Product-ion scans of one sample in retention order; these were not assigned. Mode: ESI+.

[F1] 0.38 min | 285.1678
202.962  1000; 155.026  427; 120.962  381; 229.095  242; 142.082  215; 201.119  197; 184.091  143; 181.010  88; 59.062  86; 267.185  72; 88.110  69; 267.223  65; 267.154  62; 249.173  60; 165.002  59; 243.127  52; 116.957  48; 186.990  43; 104.991  43; 153.051  42; 268.118  41; 268.222  41; 224.787  41

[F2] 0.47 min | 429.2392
429.240  1000; 383.331  133; 368.980  27; 59.063  21; 88.114  15; 412.175  14; 102.129  13; 295.186  6; 89.117  6; 412.314  5; 411.280  5

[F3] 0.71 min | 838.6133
463.363  1000; 653.557  468; 653.529  217; 776.921  212; 776.821  125; 807.748  51; 776.791  50; 716.691  48; 716.760  48; 669.842  46; 612.809  44

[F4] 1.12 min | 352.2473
352.250  1000; 74.098  768; 269.160  58; 279.090  47; 59.063  47; 335.285  39

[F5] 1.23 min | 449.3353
449.337  1000; 59.063  259; 388.952  46; 366.202  34; 430.997  32; 88.113  32; 388.879  30; 414.341  28; 389.231  24; 171.110  24; 431.147  24; 431.252  24; 238.950  24; 301.145  23; 345.003  17; 342.906  17; 432.255  16; 128.954  16; 391.201  15; 391.235  15; 389.030  15; 389.127  15; 386.354  15; 368.360  15; 366.168  15; 344.947  14; 171.149  14; 300.989  13

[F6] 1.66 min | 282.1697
151.029  1000; 152.031  697; 180.977  664; 150.026  631; 149.023  333; 208.094  170; 207.091  104; 223.103  85; 240.140  85; 247.137  81; 265.121  69; 265.191  61; 181.062  59; 223.140  55; 241.031  53; 84.082  52; 198.083  43; 240.168  43; 265.215  41; 265.167  41

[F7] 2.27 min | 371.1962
371.196  1000; 59.063  617; 129.055  101; 354.371  77; 268.980  72; 354.345  48; 147.065  47; 259.189  45; 354.234  43; 311.046  41; 88.114  37; 353.311  36; 111.044  34; 355.227  34; 241.180  33; 268.268  32

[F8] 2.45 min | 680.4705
663.454  1000; 607.391  259; 551.328  170; 495.267  141

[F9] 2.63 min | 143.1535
143.154  1000; 101.108  270; 59.063  152; 102.091  129; 84.082  118; 60.046  54; 125.101  25; 82.999  22; 101.036  13

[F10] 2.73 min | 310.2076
293.176  1000; 149.024  275; 265.179  207; 237.111  188; 293.204  154; 101.059  121; 279.158  116; 228.233  92; 209.123  81; 191.104  75; 250.167  72; 88.114  68; 205.087  65; 268.182  64; 183.109  62; 250.184  59; 293.241  58; 275.179  56; 268.117  55; 166.085  52; 227.128  51; 227.160  51; 226.107  51; 163.109  50; 266.190  50; 168.103  48; 127.088  48; 229.156  46

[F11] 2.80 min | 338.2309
59.063  1000; 60.083  220; 60.066  186; 279.158  58; 280.094  55; 149.021  54

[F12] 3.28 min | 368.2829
368.278  1000; 88.113  359; 89.116  163; 323.314  58; 351.238  25; 90.118  21; 333.281  21; 59.063  19; 351.289  16

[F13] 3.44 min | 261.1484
98.976  1000; 99.979  292; 141.002  225; 159.999  192; 140.004  188; 158.997  186; 201.062  165; 160.037  154; 159.033  139; 200.020  135; 158.011  115; 200.057  95; 244.128  59; 243.115  58; 226.186  56; 159.020  50; 220.037  44; 219.108  44; 202.920  43; 201.034  42; 199.195  42

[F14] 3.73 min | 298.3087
298.310  1000; 151.027  149; 150.026  144; 281.166  98; 149.023  88; 256.965  63; 207.091  43; 206.089  18; 196.917  17; 102.091  13; 102.129  13; 205.086  12; 281.243  11; 197.090  11; 263.166  10; 197.129  10; 155.085  10; 281.201  9; 127.086  9; 196.985  9; 143.117  9; 263.240  9; 136.919  8; 98.973  7; 84.083  7; 280.231  7; 116.108  6

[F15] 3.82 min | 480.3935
480.395  1000; 88.113  608; 89.116  223; 167.994  162; 462.249  61; 463.409  54; 462.236  39; 90.125  26; 149.021  25

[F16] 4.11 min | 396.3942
396.395  1000; 59.063  885; 118.122  88; 295.194  81; 118.086  39

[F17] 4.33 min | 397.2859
338.344  1000; 59.063  966; 173.041  885; 285.167  833; 155.030  671; 119.026  498; 361.008  306; 352.348  242; 88.113  238; 321.315  198; 339.163  170; 356.207  156; 337.059  152; 311.937  146; 296.190  143; 352.964  138; 276.935  130; 219.078  130; 380.192  126; 380.285  126; 60.059  125; 296.207  119; 189.086  114; 149.017  112; 128.958  110; 379.316  108; 239.087  107; 205.083  106

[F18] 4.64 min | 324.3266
324.327  1000; 149.023  199; 279.158  155; 205.085  84; 86.099  22; 223.096  19; 223.117  18; 289.173  9; 282.150  9; 307.181  8

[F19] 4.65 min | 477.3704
477.367  1000; 59.063  344; 391.285  28; 459.451  22; 460.275  18; 460.301  18; 436.328  18; 86.072  17

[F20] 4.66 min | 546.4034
546.402  1000; 529.372  333; 291.232  111; 403.235  104; 511.428  74; 147.082  40; 335.260  34; 511.394  30; 74.101  25; 133.084  22; 165.090  18; 442.161  18; 247.203  18

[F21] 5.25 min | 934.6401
934.638  1000; 749.425  192; 693.362  111; 527.299  88; 637.300  74; 731.414  72; 805.487  64; 471.237  50; 581.238  47; 675.351  45; 415.175  41; 619.289  29; 861.549  26; 563.227  23; 583.361  20; 639.426  20; 787.475  17; 843.536  12; 899.598  10; 917.611  9

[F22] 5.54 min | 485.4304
485.431  1000; 59.063  218; 468.373  28; 423.076  16; 384.331  16; 426.358  15; 450.432  14; 425.318  13; 450.414  13; 468.409  12; 256.264  11; 88.118  10; 397.297  9

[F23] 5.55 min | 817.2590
817.265  1000; 632.550  115; 755.225  67; 59.063  66; 184.073  58; 427.240  56; 730.553  41; 757.350  33; 755.188  33; 734.212  33; 701.260  32; 800.570  26; 755.090  25; 692.969  16; 219.088  13; 726.186  8; 128.952  7; 505.077  7

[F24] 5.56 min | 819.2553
819.251  1000; 429.238  404; 634.583  243; 761.563  192; 695.024  102; 726.979  83; 699.079  82; 759.027  64; 759.241  64; 654.922  59; 633.599  58; 59.067  47; 759.270  43; 636.938  39; 634.605  29; 775.196  21; 699.518  20

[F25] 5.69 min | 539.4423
539.441  1000; 88.113  796; 261.112  195; 452.410  160; 59.063  158; 495.305  154; 522.414  121; 481.265  51; 479.278  51; 252.124  41; 149.097  34; 478.977  34; 301.146  33; 521.402  33

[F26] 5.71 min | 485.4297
485.430  1000; 59.062  243; 301.146  29; 313.189  26; 468.369  21; 467.270  18; 468.398  14; 293.172  14; 450.335  14; 425.031  14; 422.440  14; 258.917  11

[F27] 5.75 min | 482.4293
482.432  1000; 59.062  177; 441.305  149; 465.383  67; 212.130  54; 422.296  48; 465.409  36; 374.983  35; 88.109  24; 169.993  21; 380.189  20; 447.420  17; 429.338  16; 165.096  13; 464.376  11; 166.106  10; 212.105  8

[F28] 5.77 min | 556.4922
556.494  1000; 88.113  376; 371.229  41; 133.084  33; 500.308  30; 444.257  28; 539.412  27; 539.434  24; 521.381  18; 539.391  16

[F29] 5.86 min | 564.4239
564.430  1000; 547.402  739; 120.995  196; 379.214  152; 193.015  138; 361.205  123; 289.181  119; 211.028  52

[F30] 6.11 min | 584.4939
584.486  1000; 437.401  524; 465.394  509; 167.106  222; 567.452  166; 549.456  143; 185.116  111; 507.327  45; 549.429  32; 149.093  29; 521.450  29; 213.112  27; 309.237  26; 225.012  24; 525.353  24; 502.400  23; 295.225  21; 195.099  21

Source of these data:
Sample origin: Mus musculus
Material: dorsal root ganglia
Strain: C57BL/6
Treatment: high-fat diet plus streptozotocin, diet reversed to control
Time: 24 weeks of age
Title: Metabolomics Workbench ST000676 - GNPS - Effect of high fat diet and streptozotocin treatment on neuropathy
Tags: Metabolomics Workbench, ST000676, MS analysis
